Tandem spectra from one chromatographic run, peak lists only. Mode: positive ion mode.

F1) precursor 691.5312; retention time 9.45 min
86.098 = 33.2 | 199.179 = 17.5 | 245.188 = 51.3 | 332.296 = 20.3 | 381.294 = 88.3 | 382.302 = 82.6 | 384.329 = 15.1 | 419.361 = 26.3 | 447.358 = 42.4 | 465.363 = 16.6 | 578.458 = 20.6 | 673.475 = 16.7 | 673.515 = 25.6 | 691.523 = 100.0

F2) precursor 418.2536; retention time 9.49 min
46.070 = 26.8 | 83.049 = 3.4 | 101.059 = 26.3 | 107.083 = 7.8 | 111.043 = 39.5 | 111.052 = 7.9 | 129.055 = 100.0 | 135.086 = 17.5 | 183.096 = 10.2 | 201.109 = 90.2 | 383.331 = 18.4 | 401.221 = 60.3 | 401.338 = 15.0

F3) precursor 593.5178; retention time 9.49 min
81.074 = 4.8 | 83.087 = 3.9 | 111.082 = 4.0 | 123.117 = 4.5 | 200.166 = 16.3 | 275.283 = 6.2 | 282.278 = 16.3 | 284.293 = 100.0 | 293.283 = 12.0 | 310.307 = 64.6 | 311.313 = 17.0 | 312.298 = 4.7 | 522.588 = 20.3 | 575.464 = 5.2

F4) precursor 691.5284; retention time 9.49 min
86.097 = 11.0 | 227.174 = 8.0 | 245.185 = 42.3 | 358.280 = 5.0 | 382.299 = 10.4 | 419.351 = 17.6 | 447.373 = 16.8 | 465.364 = 7.9 | 578.430 = 4.8 | 578.456 = 17.4 | 578.468 = 8.0 | 673.498 = 10.3 | 673.650 = 10.3 | 691.520 = 100.0

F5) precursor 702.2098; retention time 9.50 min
341.019 = 5.1 | 355.069 = 9.2 | 355.298 = 3.4 | 371.101 = 5.5 | 384.326 = 16.6 | 385.329 = 33.0 | 401.351 = 15.3 | 402.355 = 25.0 | 429.088 = 5.6 | 445.118 = 3.4 | 665.595 = 10.4 | 666.597 = 100.0 | 667.600 = 3.6 | 684.607 = 21.6

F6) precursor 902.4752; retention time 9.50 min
384.329 = 19.1 | 385.331 = 21.9 | 443.314 = 8.3 | 460.291 = 7.0 | 460.333 = 48.8 | 515.261 = 10.4 | 540.256 = 100.0 | 607.376 = 7.2 | 666.590 = 6.9 | 687.329 = 43.7 | 870.427 = 7.3 | 870.453 = 14.9 | 884.600 = 7.3 | 902.472 = 34.3

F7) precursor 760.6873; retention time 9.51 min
131.089 = 2.2 | 355.299 = 4.7 | 384.328 = 33.8 | 401.354 = 29.2 | 665.595 = 100.0 | 683.612 = 20.2 | 701.608 = 47.0 | 701.661 = 8.1 | 725.583 = 2.5 | 742.532 = 2.5 | 742.609 = 2.0 | 743.485 = 5.5

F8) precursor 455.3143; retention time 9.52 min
185.060 = 15.2 | 217.087 = 11.2 | 335.203 = 6.0 | 337.287 = 15.7 | 386.100 = 5.8 | 399.114 = 13.2 | 405.287 = 6.0 | 414.264 = 6.7 | 415.139 = 100.0 | 416.129 = 8.2 | 416.151 = 8.1 | 431.159 = 35.3 | 431.179 = 48.4 | 437.422 = 10.4

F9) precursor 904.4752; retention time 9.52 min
460.331 = 58.1 | 461.341 = 6.9 | 462.324 = 4.5 | 515.254 = 5.2 | 541.258 = 8.5 | 542.254 = 100.0 | 547.269 = 4.9 | 574.280 = 14.2 | 689.326 = 23.5 | 721.337 = 7.6 | 872.431 = 30.0 | 872.459 = 8.7 | 887.656 = 5.0 | 904.486 = 47.0

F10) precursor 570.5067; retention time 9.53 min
95.084 = 3.8 | 107.083 = 15.0 | 121.069 = 8.5 | 133.107 = 4.5 | 181.081 = 7.8 | 193.103 = 5.4 | 253.217 = 9.2 | 264.279 = 9.4 | 282.284 = 6.5 | 327.254 = 14.0 | 534.483 = 51.5 | 535.445 = 13.5 | 552.490 = 100.0 | 553.437 = 9.1

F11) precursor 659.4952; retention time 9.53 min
83.087 = 2.6 | 129.073 = 6.6 | 163.145 = 7.4 | 193.146 = 8.0 | 220.131 = 32.1 | 377.275 = 33.6 | 431.353 = 6.0 | 606.462 = 14.2 | 623.455 = 68.4 | 624.478 = 21.6 | 624.501 = 14.4 | 641.564 = 76.7 | 659.495 = 100.0

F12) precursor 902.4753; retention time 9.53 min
189.104 = 6.1 | 315.117 = 4.0 | 443.323 = 4.2 | 460.334 = 50.9 | 515.285 = 4.8 | 523.241 = 5.3 | 540.259 = 100.0 | 572.271 = 5.1 | 572.287 = 4.1 | 687.320 = 23.8 | 687.366 = 4.9 | 870.417 = 4.6 | 870.444 = 20.5 | 870.489 = 11.3

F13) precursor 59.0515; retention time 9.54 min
41.043 = 8.5 | 42.015 = 19.2 | 42.893 = 8.9 | 43.021 = 100.0 | 44.029 = 4.7 | 53.008 = 6.8 | 59.051 = 3.6

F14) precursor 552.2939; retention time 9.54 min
105.068 = 15.7 | 107.051 = 32.3 | 121.064 = 19.9 | 133.064 = 31.5 | 145.065 = 18.5 | 163.075 = 53.4 | 287.134 = 16.8 | 307.140 = 16.4 | 325.146 = 15.9 | 415.144 = 100.0 | 431.166 = 45.6 | 431.190 = 23.9 | 534.474 = 20.2 | 552.288 = 53.0

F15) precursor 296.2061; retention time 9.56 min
41.047 = 7.1 | 45.036 = 42.9 | 55.057 = 12.3 | 57.073 = 22.1 | 60.083 = 2.9 | 73.030 = 100.0 | 89.061 = 95.0 | 93.079 = 10.6 | 101.095 = 22.2 | 133.086 = 50.7 | 149.031 = 18.0 | 195.123 = 25.7 | 251.188 = 40.7 | 251.200 = 17.5

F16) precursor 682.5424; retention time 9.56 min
100.112 = 4.2 | 231.169 = 2.8 | 364.359 = 5.9 | 365.359 = 6.4 | 381.381 = 12.1 | 382.382 = 25.4 | 645.648 = 3.1 | 646.628 = 100.0 | 664.637 = 26.6 | 665.524 = 4.9

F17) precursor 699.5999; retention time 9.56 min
381.388 = 11.3 | 382.310 = 17.9 | 382.384 = 20.9 | 384.327 = 30.9 | 399.338 = 19.3 | 401.356 = 35.6 | 417.349 = 10.8 | 646.607 = 9.5 | 646.634 = 18.1 | 663.529 = 9.7 | 663.571 = 52.9 | 663.620 = 6.6 | 681.588 = 100.0 | 699.591 = 53.6

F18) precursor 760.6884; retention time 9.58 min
353.280 = 2.2 | 355.296 = 11.2 | 367.296 = 6.1 | 384.327 = 47.1 | 401.351 = 31.4 | 665.593 = 100.0 | 666.607 = 5.4 | 683.602 = 25.8 | 689.531 = 2.7 | 701.614 = 48.9 | 725.543 = 2.3 | 742.572 = 6.3 | 760.694 = 9.6

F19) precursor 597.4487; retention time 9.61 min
83.093 = 9.7 | 95.086 = 5.2 | 109.101 = 6.5 | 133.099 = 8.2 | 149.136 = 4.3 | 284.267 = 6.0 | 312.335 = 4.7 | 423.360 = 100.0 | 423.377 = 40.1 | 562.456 = 4.2 | 579.430 = 17.1 | 579.465 = 6.4 | 579.507 = 12.8 | 579.549 = 17.1

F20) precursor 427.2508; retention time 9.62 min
81.070 = 3.8 | 95.086 = 3.6 | 119.084 = 3.8 | 149.131 = 4.7 | 163.148 = 4.0 | 164.985 = 48.3 | 179.000 = 80.1 | 180.977 = 8.1 | 194.996 = 7.6 | 247.060 = 25.3 | 261.081 = 7.5 | 263.064 = 2.5 | 329.137 = 4.9 | 427.247 = 100.0

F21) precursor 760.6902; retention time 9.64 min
131.083 = 3.3 | 355.293 = 5.4 | 367.297 = 4.8 | 384.322 = 33.5 | 384.358 = 2.4 | 401.349 = 32.3 | 665.592 = 100.0 | 666.415 = 2.7 | 666.594 = 4.8 | 683.585 = 4.8 | 683.608 = 5.1 | 683.640 = 3.4 | 701.592 = 16.1 | 701.618 = 37.1

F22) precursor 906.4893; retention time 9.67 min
184.133 = 4.0 | 189.095 = 6.1 | 331.206 = 5.4 | 409.308 = 6.0 | 429.100 = 9.1 | 515.259 = 16.7 | 544.240 = 44.7 | 544.273 = 100.0 | 691.341 = 48.4 | 871.655 = 8.7 | 874.433 = 30.5 | 874.457 = 58.5 | 888.581 = 4.4 | 889.405 = 8.8

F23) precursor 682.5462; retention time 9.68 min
100.112 = 3.7 | 217.154 = 4.0 | 364.355 = 5.2 | 365.358 = 8.7 | 381.386 = 13.5 | 382.387 = 22.4 | 449.370 = 5.4 | 493.381 = 2.4 | 566.449 = 2.7 | 646.629 = 100.0 | 664.636 = 25.7 | 665.512 = 9.8

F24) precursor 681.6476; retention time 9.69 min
100.113 = 5.2 | 364.354 = 11.5 | 381.381 = 33.5 | 645.622 = 100.0 | 663.631 = 27.4 | 681.641 = 45.6

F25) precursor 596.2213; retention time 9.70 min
109.100 = 3.9 | 149.131 = 2.7 | 223.202 = 3.0 | 251.196 = 16.8 | 281.048 = 8.4 | 311.258 = 23.8 | 325.238 = 13.8 | 341.019 = 2.7 | 532.461 = 2.6 | 560.507 = 3.3 | 561.406 = 3.6 | 561.448 = 100.0 | 578.512 = 6.2 | 579.457 = 3.1

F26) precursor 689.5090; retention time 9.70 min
105.069 = 9.9 | 149.137 = 11.8 | 265.188 = 47.2 | 311.262 = 51.1 | 635.523 = 97.3 | 653.528 = 74.0 | 671.445 = 100.0

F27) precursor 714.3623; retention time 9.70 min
163.074 = 44.5 | 397.322 = 18.1 | 563.455 = 21.6 | 660.625 = 23.4 | 669.626 = 23.5 | 678.537 = 23.7 | 678.603 = 67.1 | 678.634 = 23.7 | 679.568 = 59.2 | 679.586 = 23.7 | 689.505 = 23.9 | 696.588 = 71.7 | 696.635 = 100.0 | 714.368 = 72.9

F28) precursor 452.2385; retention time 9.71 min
80.051 = 100.0 | 107.048 = 4.6 | 128.151 = 15.0 | 133.101 = 22.9 | 147.083 = 16.0 | 149.019 = 10.8 | 179.105 = 79.2 | 179.119 = 11.8 | 239.151 = 13.6 | 435.366 = 9.2

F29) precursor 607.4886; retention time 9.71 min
69.072 = 3.9 | 119.083 = 5.1 | 134.095 = 21.5 | 177.128 = 6.2 | 195.036 = 19.5 | 277.214 = 30.9 | 313.262 = 65.7 | 334.242 = 25.5 | 351.252 = 17.4 | 572.451 = 100.0 | 589.459 = 78.9 | 589.512 = 67.2

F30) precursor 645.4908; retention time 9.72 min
95.084 = 43.8 | 100.113 = 37.4 | 106.074 = 10.3 | 144.069 = 18.0 | 313.277 = 61.8 | 364.357 = 38.1 | 381.388 = 53.6 | 592.443 = 24.3 | 609.557 = 37.0 | 627.461 = 37.5 | 627.514 = 100.0 | 628.422 = 50.0

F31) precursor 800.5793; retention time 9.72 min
384.320 = 15.1 | 461.310 = 7.5 | 461.330 = 21.8 | 665.600 = 42.4 | 683.591 = 13.8 | 701.603 = 16.7 | 701.632 = 7.4 | 715.536 = 7.5 | 733.538 = 8.6 | 747.549 = 7.7 | 765.527 = 7.8 | 765.612 = 15.5 | 782.589 = 26.5 | 800.575 = 100.0

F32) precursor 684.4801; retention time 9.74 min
105.072 = 14.3 | 384.317 = 10.9 | 385.330 = 19.3 | 402.357 = 17.0 | 429.086 = 10.9 | 631.499 = 13.2 | 647.629 = 10.0 | 648.625 = 33.3 | 648.656 = 10.8 | 649.536 = 13.4 | 666.577 = 100.0 | 666.621 = 25.2 | 666.660 = 23.7 | 684.485 = 15.4

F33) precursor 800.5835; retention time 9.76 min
319.227 = 8.3 | 409.335 = 7.7 | 421.376 = 11.2 | 425.326 = 5.3 | 445.361 = 5.8 | 461.299 = 11.4 | 461.323 = 41.9 | 463.413 = 5.4 | 479.342 = 8.8 | 665.585 = 9.9 | 701.611 = 12.4 | 715.506 = 27.2 | 733.522 = 30.4 | 800.575 = 100.0

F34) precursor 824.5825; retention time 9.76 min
207.178 = 5.0 | 307.237 = 2.7 | 343.255 = 3.2 | 393.263 = 3.4 | 411.291 = 7.7 | 429.298 = 7.1 | 487.385 = 3.1 | 491.338 = 4.6 | 627.480 = 3.5 | 771.543 = 11.5 | 787.051 = 4.5 | 789.551 = 100.0 | 789.633 = 4.4 | 824.581 = 49.1

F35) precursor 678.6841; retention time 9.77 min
149.132 = 3.1 | 303.304 = 4.7 | 304.308 = 11.1 | 305.313 = 7.4 | 306.314 = 4.5 | 321.306 = 5.7 | 322.319 = 19.6 | 323.319 = 16.1 | 324.324 = 4.5 | 338.342 = 25.2 | 339.346 = 87.8 | 340.347 = 100.0 | 341.349 = 43.6 | 394.261 = 4.6

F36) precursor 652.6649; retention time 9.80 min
304.306 = 4.0 | 312.325 = 100.0 | 312.366 = 3.9 | 313.328 = 36.6 | 314.332 = 38.6 | 315.336 = 14.1 | 321.318 = 5.1 | 322.321 = 5.9 | 323.323 = 7.1 | 338.339 = 22.0 | 339.343 = 29.1 | 340.344 = 27.0 | 341.353 = 9.5 | 634.545 = 3.4

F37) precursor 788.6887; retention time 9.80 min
281.053 = 15.6 | 281.082 = 7.0 | 312.330 = 9.2 | 341.012 = 9.6 | 355.074 = 17.7 | 360.322 = 100.0 | 451.377 = 13.2 | 451.415 = 14.3 | 477.387 = 6.8 | 572.499 = 11.2 | 591.492 = 20.2 | 752.579 = 14.2 | 770.565 = 8.6 | 771.579 = 11.5

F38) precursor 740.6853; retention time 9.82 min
312.323 = 12.5 | 313.326 = 11.1 | 381.384 = 3.7 | 411.362 = 6.6 | 429.373 = 100.0 | 645.633 = 7.4 | 681.646 = 5.2 | 687.522 = 3.0 | 705.521 = 3.1

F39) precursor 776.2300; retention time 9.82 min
223.063 = 18.6 | 266.998 = 19.7 | 281.050 = 41.0 | 297.079 = 9.1 | 341.017 = 40.5 | 355.066 = 100.0 | 371.100 = 72.6 | 415.031 = 7.5 | 429.086 = 35.6 | 445.121 = 31.3 | 503.103 = 23.5 | 519.138 = 6.3 | 741.193 = 10.5 | 776.225 = 32.9

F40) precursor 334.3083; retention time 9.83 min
67.061 = 12.6 | 80.049 = 76.0 | 100.110 = 92.7 | 100.122 = 15.4 | 105.069 = 47.5 | 133.062 = 35.6 | 262.162 = 100.0 | 278.090 = 51.5

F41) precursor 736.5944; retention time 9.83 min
86.097 = 16.8 | 245.184 = 41.2 | 407.348 = 7.1 | 447.391 = 10.4 | 451.335 = 7.9 | 465.318 = 9.6 | 475.385 = 27.6 | 493.399 = 5.8 | 561.446 = 7.7 | 588.469 = 6.8 | 606.483 = 26.3 | 701.529 = 5.9 | 719.562 = 100.0 | 736.604 = 92.6

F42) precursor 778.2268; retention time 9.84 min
267.001 = 39.6 | 281.048 = 49.5 | 343.018 = 70.1 | 355.070 = 61.3 | 357.063 = 100.0 | 372.110 = 39.4 | 373.101 = 64.2 | 430.074 = 39.3 | 431.082 = 44.0 | 447.124 = 48.1 | 505.106 = 44.2 | 602.447 = 39.0 | 743.209 = 41.3 | 778.231 = 88.7

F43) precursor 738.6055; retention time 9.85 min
86.098 = 13.4 | 245.186 = 48.1 | 312.327 = 100.0 | 421.375 = 17.6 | 427.303 = 8.7 | 427.357 = 82.2 | 449.369 = 28.2 | 580.466 = 29.5 | 665.561 = 10.2 | 685.536 = 10.3 | 685.571 = 15.7 | 693.545 = 63.3 | 720.609 = 8.3 | 738.603 = 68.3

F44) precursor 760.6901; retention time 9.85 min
181.084 = 3.4 | 184.075 = 3.4 | 334.309 = 9.9 | 384.325 = 57.5 | 384.344 = 14.6 | 401.349 = 53.7 | 412.365 = 3.4 | 563.465 = 11.8 | 665.584 = 95.6 | 665.610 = 75.1 | 683.601 = 56.2 | 701.616 = 100.0 | 725.549 = 10.1 | 752.641 = 4.6

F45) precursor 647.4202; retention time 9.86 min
95.083 = 17.7 | 310.293 = 31.9 | 310.311 = 47.9 | 338.342 = 100.0 | 535.272 = 41.9 | 568.359 = 57.6 | 629.508 = 45.5

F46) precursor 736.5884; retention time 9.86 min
86.099 = 14.2 | 245.186 = 39.2 | 338.349 = 12.4 | 427.273 = 9.3 | 447.397 = 11.1 | 465.328 = 17.0 | 475.385 = 43.2 | 493.404 = 10.0 | 606.474 = 36.0 | 683.592 = 7.8 | 691.565 = 8.9 | 719.518 = 9.0 | 719.571 = 100.0 | 736.578 = 38.4

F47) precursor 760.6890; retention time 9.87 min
334.302 = 2.7 | 384.330 = 30.4 | 401.349 = 23.9 | 665.532 = 2.8 | 665.591 = 100.0 | 666.610 = 2.9 | 683.605 = 20.8 | 683.636 = 3.1 | 701.610 = 60.7 | 702.622 = 9.0 | 707.576 = 2.6 | 743.572 = 2.6 | 760.686 = 9.3

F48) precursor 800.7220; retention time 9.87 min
100.113 = 7.2 | 384.327 = 19.2 | 401.347 = 31.2 | 589.466 = 5.6 | 665.594 = 100.0 | 683.578 = 9.0 | 701.590 = 13.7 | 701.623 = 23.7 | 715.505 = 10.8 | 728.618 = 6.2 | 747.566 = 6.3 | 747.593 = 11.0 | 764.680 = 12.7 | 800.713 = 30.9

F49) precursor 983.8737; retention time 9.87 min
384.322 = 16.4 | 401.352 = 19.4 | 663.500 = 4.0 | 665.597 = 95.7 | 683.604 = 10.8 | 947.841 = 5.2 | 947.877 = 4.5 | 965.848 = 19.8 | 965.896 = 2.5 | 983.868 = 100.0

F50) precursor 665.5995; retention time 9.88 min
100.114 = 6.2 | 105.068 = 3.7 | 117.142 = 2.3 | 131.084 = 3.3 | 364.350 = 6.4 | 366.369 = 9.9 | 381.384 = 16.5 | 381.404 = 4.6 | 383.401 = 23.4 | 384.326 = 16.9 | 401.349 = 11.7 | 631.475 = 2.1 | 647.637 = 100.0 | 665.600 = 14.6

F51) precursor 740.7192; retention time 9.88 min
381.382 = 46.3 | 490.367 = 8.8 | 645.623 = 100.0 | 663.620 = 15.3 | 663.660 = 11.5 | 681.644 = 72.1 | 681.668 = 24.5 | 681.697 = 7.8 | 686.583 = 18.1 | 704.583 = 18.4 | 716.576 = 7.9 | 722.559 = 17.3 | 722.604 = 16.0 | 722.636 = 23.9

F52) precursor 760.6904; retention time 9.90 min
384.324 = 26.6 | 401.353 = 27.7 | 665.593 = 100.0 | 665.650 = 2.5 | 666.577 = 5.9 | 666.608 = 3.8 | 683.588 = 12.5 | 683.617 = 8.3 | 701.613 = 42.8 | 760.684 = 8.9

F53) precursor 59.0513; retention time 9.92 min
42.012 = 6.8 | 42.016 = 5.7 | 43.020 = 100.0 | 44.026 = 11.7

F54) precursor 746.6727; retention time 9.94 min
355.299 = 4.2 | 384.324 = 39.0 | 386.342 = 4.2 | 401.352 = 38.3 | 548.520 = 2.5 | 665.595 = 100.0 | 683.603 = 23.0 | 693.628 = 5.4 | 701.616 = 42.8 | 746.666 = 6.0

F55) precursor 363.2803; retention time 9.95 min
129.074 = 3.9 | 146.096 = 28.8 | 147.101 = 6.2 | 155.066 = 16.0 | 156.080 = 6.4 | 160.114 = 10.8 | 170.105 = 2.2 | 171.096 = 12.3 | 176.144 = 18.1 | 186.125 = 100.0 | 188.145 = 10.6 | 346.156 = 71.9

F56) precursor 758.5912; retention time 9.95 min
97.100 = 13.3 | 165.093 = 54.2 | 277.178 = 28.8 | 411.358 = 31.3 | 596.510 = 12.6 | 687.483 = 30.3 | 699.587 = 13.6 | 705.541 = 63.1 | 705.573 = 37.6 | 723.537 = 27.5 | 723.566 = 100.0 | 739.602 = 24.5 | 740.522 = 10.5 | 740.620 = 26.2

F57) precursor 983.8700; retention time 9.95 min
131.087 = 1.5 | 384.316 = 10.4 | 384.335 = 5.6 | 401.352 = 22.0 | 665.596 = 71.5 | 683.608 = 22.1 | 912.660 = 3.5 | 947.824 = 1.8 | 947.853 = 3.1 | 947.876 = 1.8 | 947.937 = 7.9 | 965.858 = 24.9 | 966.860 = 1.8 | 983.881 = 100.0

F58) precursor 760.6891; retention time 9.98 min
355.291 = 3.7 | 384.327 = 31.9 | 401.351 = 27.3 | 665.592 = 100.0 | 666.593 = 2.2 | 683.602 = 19.1 | 683.648 = 2.4 | 701.613 = 45.9 | 723.597 = 98.6 | 724.601 = 3.5 | 743.558 = 4.5 | 760.693 = 15.7

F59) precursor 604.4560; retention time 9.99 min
135.117 = 6.2 | 138.053 = 15.9 | 147.118 = 7.4 | 175.146 = 9.1 | 177.126 = 46.0 | 186.077 = 10.9 | 189.165 = 10.6 | 204.086 = 28.3 | 207.101 = 23.3 | 215.181 = 6.3 | 263.163 = 35.7 | 383.367 = 100.0 | 475.228 = 12.2 | 604.450 = 89.7

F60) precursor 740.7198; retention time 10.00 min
307.224 = 12.1 | 309.243 = 13.9 | 311.257 = 17.4 | 381.382 = 35.6 | 381.403 = 11.6 | 543.446 = 11.5 | 561.455 = 22.3 | 645.587 = 10.0 | 645.631 = 66.3 | 645.658 = 12.6 | 663.624 = 20.4 | 681.649 = 100.0 | 681.676 = 6.5 | 681.702 = 10.3

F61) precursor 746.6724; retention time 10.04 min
355.296 = 4.8 | 384.324 = 39.0 | 386.333 = 5.2 | 401.349 = 38.5 | 665.591 = 100.0 | 665.655 = 2.3 | 666.593 = 2.3 | 683.602 = 23.9 | 701.618 = 54.4 | 711.625 = 3.2 | 746.673 = 10.3

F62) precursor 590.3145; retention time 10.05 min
123.119 = 6.9 | 129.055 = 7.9 | 147.118 = 5.6 | 155.071 = 11.6 | 173.078 = 9.1 | 201.114 = 25.3 | 227.128 = 14.0 | 373.191 = 12.0 | 572.462 = 7.4 | 573.255 = 7.4 | 573.277 = 100.0 | 573.375 = 22.3 | 573.417 = 11.1 | 590.314 = 17.0

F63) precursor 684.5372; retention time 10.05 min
117.072 = 3.6 | 131.086 = 4.6 | 355.295 = 5.9 | 384.325 = 17.6 | 384.371 = 3.5 | 385.327 = 23.3 | 401.355 = 18.8 | 402.349 = 15.7 | 402.364 = 12.6 | 648.628 = 10.3 | 648.649 = 9.8 | 666.594 = 100.0 | 666.650 = 17.0 | 684.542 = 18.8

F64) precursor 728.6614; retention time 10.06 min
384.324 = 27.9 | 401.347 = 20.0 | 429.382 = 20.7 | 647.603 = 7.3 | 665.598 = 100.0 | 665.654 = 17.2 | 669.619 = 7.4 | 683.587 = 14.9 | 683.608 = 23.6 | 683.655 = 11.2 | 692.578 = 10.0 | 693.617 = 15.0 | 693.643 = 7.5 | 710.631 = 29.1

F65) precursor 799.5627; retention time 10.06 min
122.100 = 26.1 | 202.104 = 39.1 | 202.116 = 42.0 | 207.204 = 22.7 | 211.167 = 22.9 | 289.280 = 26.8 | 318.161 = 28.1 | 353.138 = 29.6 | 401.346 = 31.5 | 519.273 = 85.2 | 764.558 = 43.5 | 797.483 = 50.0 | 797.517 = 100.0 | 797.562 = 33.3

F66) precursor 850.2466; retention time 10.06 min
223.061 = 8.7 | 266.998 = 14.4 | 281.050 = 18.9 | 297.080 = 7.0 | 341.020 = 17.5 | 355.068 = 100.0 | 371.098 = 45.7 | 429.084 = 24.3 | 445.115 = 27.9 | 503.104 = 8.2 | 519.149 = 6.1 | 577.135 = 5.0 | 815.210 = 14.8 | 850.248 = 36.6

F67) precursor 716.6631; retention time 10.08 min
105.071 = 4.1 | 355.297 = 5.9 | 358.309 = 32.0 | 367.298 = 2.5 | 375.338 = 12.9 | 384.326 = 23.7 | 401.334 = 2.6 | 401.354 = 17.1 | 639.579 = 100.0 | 639.632 = 4.4 | 657.587 = 32.5 | 662.620 = 2.5 | 663.568 = 5.0 | 716.655 = 12.4

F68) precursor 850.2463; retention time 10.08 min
223.061 = 10.6 | 266.999 = 14.3 | 281.049 = 26.7 | 297.079 = 7.8 | 341.020 = 28.3 | 355.068 = 100.0 | 358.303 = 8.0 | 371.099 = 64.2 | 389.111 = 8.9 | 429.084 = 35.4 | 445.117 = 30.3 | 503.110 = 9.1 | 815.214 = 10.9 | 850.239 = 27.8

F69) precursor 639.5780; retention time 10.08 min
105.071 = 10.7 | 356.371 = 7.1 | 357.368 = 6.3 | 358.308 = 49.0 | 375.335 = 15.4 | 381.380 = 4.5 | 382.387 = 8.8 | 383.393 = 9.7 | 384.322 = 27.5 | 401.345 = 9.3 | 401.365 = 5.2 | 619.606 = 7.2 | 621.618 = 100.0 | 639.576 = 47.9

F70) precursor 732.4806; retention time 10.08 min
80.051 = 88.2 | 105.071 = 34.6 | 384.327 = 21.7 | 401.338 = 24.9 | 533.383 = 28.7 | 639.594 = 19.2 | 653.432 = 100.0 | 655.555 = 14.1 | 665.584 = 42.6 | 678.578 = 10.8 | 696.611 = 31.0 | 701.584 = 14.6 | 701.614 = 23.8 | 714.628 = 11.1

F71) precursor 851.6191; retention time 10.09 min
195.035 = 100.0 | 266.993 = 19.5 | 281.057 = 27.5 | 341.013 = 18.3 | 355.068 = 83.3 | 356.080 = 17.8 | 357.069 = 30.0 | 371.103 = 42.1 | 373.093 = 21.6 | 429.084 = 25.0 | 430.082 = 18.8 | 431.090 = 25.0 | 639.575 = 33.6 | 657.611 = 23.2

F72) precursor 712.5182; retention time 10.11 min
149.132 = 17.2 | 305.254 = 19.6 | 355.371 = 23.8 | 381.381 = 16.5 | 381.397 = 24.7 | 619.609 = 31.5 | 659.535 = 14.4 | 676.634 = 29.2 | 677.493 = 43.9 | 694.465 = 22.2 | 694.585 = 100.0 | 694.639 = 37.0 | 695.485 = 22.2 | 695.610 = 14.8

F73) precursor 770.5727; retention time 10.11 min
275.242 = 31.6 | 411.370 = 15.5 | 423.375 = 15.7 | 542.482 = 26.6 | 554.483 = 20.2 | 554.505 = 20.2 | 572.474 = 22.8 | 572.500 = 100.0 | 590.517 = 41.7 | 734.540 = 36.1 | 735.563 = 41.3 | 735.612 = 54.2 | 752.630 = 26.1 | 753.646 = 20.9

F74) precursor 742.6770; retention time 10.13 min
355.293 = 10.7 | 377.323 = 6.8 | 384.326 = 60.4 | 401.349 = 53.2 | 647.634 = 12.7 | 665.573 = 30.4 | 665.599 = 100.0 | 666.594 = 5.2 | 683.599 = 39.1 | 683.664 = 9.2 | 705.583 = 71.5 | 705.634 = 5.4 | 724.594 = 10.8 | 742.680 = 39.0

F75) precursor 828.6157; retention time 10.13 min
167.105 = 1.5 | 301.214 = 4.1 | 319.226 = 4.9 | 384.320 = 1.9 | 407.309 = 3.6 | 425.310 = 2.3 | 443.318 = 5.7 | 461.325 = 55.4 | 479.332 = 5.9 | 725.532 = 2.5 | 743.536 = 14.5 | 743.580 = 1.6 | 761.545 = 19.4 | 828.609 = 100.0

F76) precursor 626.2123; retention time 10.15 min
147.079 = 11.1 | 223.076 = 15.6 | 261.218 = 21.0 | 266.996 = 10.7 | 281.057 = 19.7 | 313.269 = 41.7 | 335.264 = 12.0 | 339.289 = 43.2 | 355.069 = 16.0 | 371.095 = 23.8 | 573.482 = 79.8 | 590.533 = 15.9 | 591.490 = 100.0 | 608.564 = 32.3

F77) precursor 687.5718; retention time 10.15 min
385.319 = 18.6 | 386.330 = 15.8 | 386.351 = 13.0 | 387.334 = 18.5 | 387.357 = 13.0 | 597.516 = 39.3 | 615.538 = 34.0 | 633.527 = 17.9 | 633.551 = 10.7 | 651.562 = 31.4 | 669.478 = 9.8 | 669.611 = 100.0 | 670.629 = 47.6 | 687.579 = 31.2

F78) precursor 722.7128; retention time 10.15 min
100.112 = 4.3 | 121.097 = 2.8 | 177.165 = 2.3 | 364.346 = 11.5 | 381.383 = 40.2 | 645.596 = 4.4 | 645.628 = 100.0 | 663.639 = 60.7 | 663.667 = 6.6 | 669.631 = 15.6 | 687.548 = 13.5 | 687.652 = 30.4 | 705.460 = 9.1

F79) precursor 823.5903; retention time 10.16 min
100.114 = 29.7 | 122.097 = 6.0 | 364.365 = 27.5 | 381.385 = 100.0 | 398.349 = 7.2 | 645.600 = 18.3 | 645.666 = 22.9

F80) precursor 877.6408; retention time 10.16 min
116.963 = 7.1 | 195.038 = 26.5 | 430.333 = 3.4 | 599.499 = 12.1 | 661.607 = 8.5 | 683.604 = 12.9 | 842.584 = 4.8 | 877.632 = 100.0

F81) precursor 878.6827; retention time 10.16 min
151.149 = 5.5 | 195.036 = 100.0 | 666.579 = 23.2 | 815.603 = 51.3 | 843.624 = 52.2

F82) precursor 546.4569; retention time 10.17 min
89.061 = 1.2 | 100.110 = 2.5 | 121.066 = 5.6 | 126.093 = 1.4 | 135.115 = 5.9 | 291.234 = 8.6 | 510.431 = 22.8 | 510.449 = 12.8 | 528.462 = 23.2 | 528.489 = 21.8 | 529.350 = 13.1 | 529.370 = 16.0 | 546.458 = 100.0

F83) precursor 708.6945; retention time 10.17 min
100.117 = 5.7 | 232.170 = 2.6 | 364.362 = 5.4 | 381.372 = 6.6 | 381.394 = 14.3 | 645.628 = 100.0 | 663.635 = 71.2 | 673.581 = 2.9 | 691.552 = 6.0 | 705.556 = 18.1 | 705.589 = 60.4

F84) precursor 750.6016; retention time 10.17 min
81.069 = 11.3 | 86.095 = 8.7 | 95.083 = 3.0 | 231.173 = 4.8 | 336.267 = 17.2 | 381.387 = 6.1 | 561.497 = 100.0 | 588.503 = 68.2 | 708.611 = 91.5 | 715.499 = 25.1 | 732.636 = 25.4 | 733.558 = 79.9 | 733.594 = 67.7 | 733.612 = 16.9

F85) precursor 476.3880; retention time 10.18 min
80.051 = 100.0 | 109.102 = 2.2 | 121.065 = 27.6 | 147.080 = 6.3 | 161.101 = 6.9 | 165.163 = 2.7 | 271.206 = 3.4 | 275.274 = 4.3 | 347.186 = 2.9 | 397.342 = 27.4 | 459.286 = 2.2

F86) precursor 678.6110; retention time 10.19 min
121.068 = 37.6 | 165.168 = 19.4 | 266.281 = 13.2 | 366.359 = 23.2 | 397.348 = 100.0 | 397.369 = 20.0 | 593.497 = 14.7 | 615.478 = 15.0 | 643.562 = 15.3 | 660.565 = 31.1 | 660.593 = 28.5 | 661.491 = 20.7 | 661.543 = 41.5 | 678.613 = 26.3

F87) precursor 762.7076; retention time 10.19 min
57.071 = 4.2 | 121.065 = 17.1 | 179.180 = 8.7 | 262.249 = 8.7 | 263.269 = 4.2 | 275.272 = 4.6 | 385.329 = 4.6 | 386.342 = 6.9 | 397.343 = 100.0 | 667.584 = 15.7 | 703.620 = 8.7 | 703.642 = 11.1 | 709.560 = 5.0 | 762.707 = 6.4

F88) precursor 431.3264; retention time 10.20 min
123.118 = 100.0

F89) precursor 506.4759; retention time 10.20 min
45.040 = 20.1 | 60.083 = 11.7 | 71.084 = 59.3 | 85.104 = 30.1 | 89.060 = 92.2 | 133.088 = 11.6 | 177.111 = 6.7 | 195.120 = 91.1 | 207.095 = 43.4 | 250.253 = 59.6 | 349.296 = 28.2 | 489.456 = 100.0 | 506.475 = 22.4

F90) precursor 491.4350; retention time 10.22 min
81.072 = 10.1 | 91.053 = 21.3 | 105.070 = 51.6 | 117.074 = 30.3 | 121.065 = 18.5 | 133.066 = 74.2 | 145.064 = 40.4 | 147.077 = 20.4 | 159.079 = 31.8 | 163.077 = 100.0 | 175.083 = 14.8 | 177.094 = 44.7 | 281.118 = 37.5 | 375.339 = 43.3

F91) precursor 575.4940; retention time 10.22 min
95.085 = 23.3 | 107.081 = 24.7 | 195.036 = 100.0

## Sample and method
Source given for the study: unidentified soil organisms
Acquired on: TripleTOF 5600
Method: positive mode, TripleTOF 5600
Material: soil
Dataset: Nitrogen deposition soil samples
